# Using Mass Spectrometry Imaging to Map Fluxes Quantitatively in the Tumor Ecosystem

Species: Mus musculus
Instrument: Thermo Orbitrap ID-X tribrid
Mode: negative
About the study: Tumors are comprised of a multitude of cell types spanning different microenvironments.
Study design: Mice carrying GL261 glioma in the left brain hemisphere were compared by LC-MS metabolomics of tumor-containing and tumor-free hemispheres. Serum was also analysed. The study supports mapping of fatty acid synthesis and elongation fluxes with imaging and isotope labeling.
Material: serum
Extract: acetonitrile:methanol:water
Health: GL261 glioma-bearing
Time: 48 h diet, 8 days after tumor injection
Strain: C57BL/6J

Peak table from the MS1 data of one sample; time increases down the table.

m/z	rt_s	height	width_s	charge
162.841	307	5.4e3	40	-
154.062	307	5.1e3	8	-
201.804	307	4.0e3	17	-
201.802	307	3.6e3	44	-
252.074	307	3.5e3	8	-
111.009	307	3.4e3	40	-
357.033	309	8.0e4	8	-
168.019	309	1.7e4	10	-
210.934	309	1.4e4	12	-
230.017	309	1.3e4	10	-
130.089	309	1.1e4	10	-
247.121	309	7.6e3	8	-
378.109	309	5.9e3	8	-
245.117	309	5.4e3	8	-
173.084	309	3.5e3	27	-
125.900	311	1.3e5	6	-
189.003	311	2.5e4	8	-
127.897	311	1.2e4	38	-
189.005	311	1.0e4	6	-
245.114	311	9.9e3	10	-
95.952	311	5.0e3	15	-
522.939	311	4.4e3	10	-
504.928	311	4.0e3	8	-
265.033	311	3.6e3	13	-
167.031	311	3.4e3	10	-
228.088	311	3.3e3	8	-
187.019	311	3.2e3	10	-
340.987	313	1.2e4	8	-
221.801	313	1.1e4	19	-
223.798	313	1.0e4	32	-
362.970	313	6.9e3	23	-
254.016	313	6.9e3	25	-
341.147	313	5.6e3	8	-
225.796	313	5.6e3	29	-
255.242	313	5.5e3	84	-
117.019	313	5.0e3	55	-
335.903	313	4.7e3	33	-
114.937	313	4.5e3	11	-
143.071	313	4.2e3	49	-
94.990	313	3.3e3	29	-
256.237	315	1.1e5	49	1
248.054	315	6.4e4	8	1
251.064	315	2.4e4	8	-
96.978	315	2.3e4	6	-
474.844	315	1.7e4	15	1
414.877	315	1.1e4	15	1
281.251	315	1.1e4	27	-
253.217	315	8.7e3	61	-
473.847	315	4.7e3	11	-
225.798	315	4.7e3	36	-
480.350	315	3.3e3	42	-
331.000	315	3.1e3	17	-
257.992	315	3.1e3	29	-
185.076	315	3.0e3	21	-
225.161	315	2.9e3	45	-
166.055	317	1.3e5	15	1
282.085	317	3.9e4	9	1
292.892	317	2.5e4	13	-
254.982	317	1.9e4	27	1
194.940	317	1.9e4	13	-
310.903	317	1.8e4	11	-
155.947	317	1.5e4	11	-
235.954	317	1.5e4	19	-
396.866	317	1.1e4	17	1
194.942	317	9.2e3	9	-
85.030	317	8.9e3	21	-
129.057	317	6.8e3	25	-
370.869	317	6.5e3	11	-
176.929	317	6.1e3	11	-
154.951	317	4.7e3	11	-
293.891	317	4.2e3	9	-
332.885	317	3.7e3	9	-
311.902	317	3.4e3	11	-
154.952	317	3.4e3	9	-
239.140	317	3.3e3	74	-
294.889	317	3.2e3	9	-
197.059	319	1.3e5	11	-
196.056	319	9.3e4	9	-
232.926	319	6.1e4	11	1
130.088	319	4.3e4	49	-
336.899	319	1.7e4	21	-
173.958	319	1.4e4	15	1
383.023	319	1.3e4	11	-
305.045	319	9.8e3	13	-
261.004	319	8.9e3	21	-
235.956	319	8.8e3	19	-
203.076	319	8.3e3	9	-
156.944	319	6.7e3	15	-
375.037	319	6.2e3	9	-
183.061	319	5.9e3	8	-
216.830	319	5.2e3	34	-
401.034	319	4.4e3	9	-
87.046	319	4.0e3	21	-
80.966	319	3.9e3	31	-
380.013	319	3.9e3	9	-
254.018	319	3.8e3	25	-
313.931	319	3.6e3	11	-
221.053	319	3.4e3	19	-
182.990	319	3.3e3	65	-
168.079	321	1.1e5	8	-
254.984	321	1.4e4	23	1
342.044	321	1.2e4	11	-
96.961	321	8.0e3	13	-
101.061	321	6.7e3	53	-
279.236	321	6.3e3	61	-
221.803	321	6.0e3	25	-
334.133	321	5.7e3	8	-
255.226	321	5.5e3	19	-
333.129	321	4.2e3	8	-
367.028	321	3.6e3	13	-
282.252	321	3.6e3	193	-
276.935	321	3.3e3	25	-
395.870	321	3.2e3	23	-
100.986	321	3.0e3	17	-
125.900	323	1.3e5	43	-
157.124	323	1.0e5	42	1
197.808	323	3.7e4	11	-
273.008	323	3.4e4	8	-
96.978	323	3.1e4	17	-
195.811	323	2.0e4	11	-
187.109	323	1.6e4	11	-
199.805	323	1.5e4	11	-
143.108	323	8.5e3	44	-
332.126	323	7.4e3	8	-
194.906	323	6.7e3	21	-
245.013	323	6.6e3	11	-
260.036	323	4.4e3	27	-
203.834	323	4.3e3	34	-
185.156	323	4.0e3	42	-
135.975	323	3.8e3	13	-
117.020	323	3.3e3	82	-
274.105	323	3.1e3	8	-
236.929	323	3.0e3	15	-
145.052	323	3.0e3	36	-
202.049	326	6.7e4	15	-
222.100	326	3.0e4	10	-
165.041	326	2.8e4	10	1
103.040	326	2.0e4	57	-
360.094	326	1.3e4	13	-
515.139	326	1.2e4	13	-
344.041	326	1.0e4	11	-
187.111	326	6.5e3	10	-
366.151	326	6.1e3	8	-
331.002	326	5.6e3	25	-
168.051	326	5.6e3	15	-
414.000	326	5.5e3	10	-
159.066	326	5.4e3	27	-
97.004	326	5.3e3	8	-
318.143	326	4.0e3	10	-
160.047	326	3.8e3	8	-
101.061	326	3.6e3	42	-
220.033	326	3.4e3	8	-
338.112	328	1.0e5	8	1
522.248	328	8.5e4	8	1
180.071	328	6.2e4	8	-
170.058	328	6.1e4	10	-
93.035	328	5.9e4	8	-
222.099	328	4.8e4	10	-
101.025	328	3.3e4	10	-
391.156	328	2.2e4	13	1
227.204	328	2.0e4	40	1
499.217	328	1.5e4	8	-
544.230	328	1.3e4	8	1
286.124	328	8.3e3	10	-
146.082	328	7.3e3	10	-
432.010	328	6.9e3	13	-
114.031	328	6.4e3	8	-
160.062	328	5.6e3	8	-
169.054	328	5.1e3	10	-
683.354	328	4.7e3	8	-
159.068	328	4.4e3	28	-
96.985	328	4.1e3	31	-
146.908	328	3.8e3	36	-
112.052	328	3.3e3	55	-
78.967	328	3.2e3	25	-
119.051	330	1.1e5	10	-
163.041	330	1.1e5	10	-
361.141	330	2.6e4	10	-
520.268	330	1.5e4	8	-
308.099	330	1.4e4	10	1
399.097	330	1.1e4	10	-
242.999	330	1.0e4	17	-
73.030	330	6.8e3	15	-
586.181	330	6.4e3	8	-
165.042	330	5.8e3	17	-
220.119	330	4.5e3	10	-
205.833	330	4.4e3	53	-
317.130	330	3.9e3	8	-
114.032	330	3.6e3	8	-
116.934	330	3.6e3	29	-
87.045	330	3.5e3	66	-
107.050	330	3.1e3	15	-
124.041	330	3.1e3	36	-
180.073	332	4.2e4	10	-
180.040	332	3.5e4	10	-
174.957	332	2.3e4	36	-
212.837	332	1.3e4	32	-
339.193	332	8.3e3	10	-
101.025	332	8.3e3	10	-
181.063	332	7.5e3	13	-
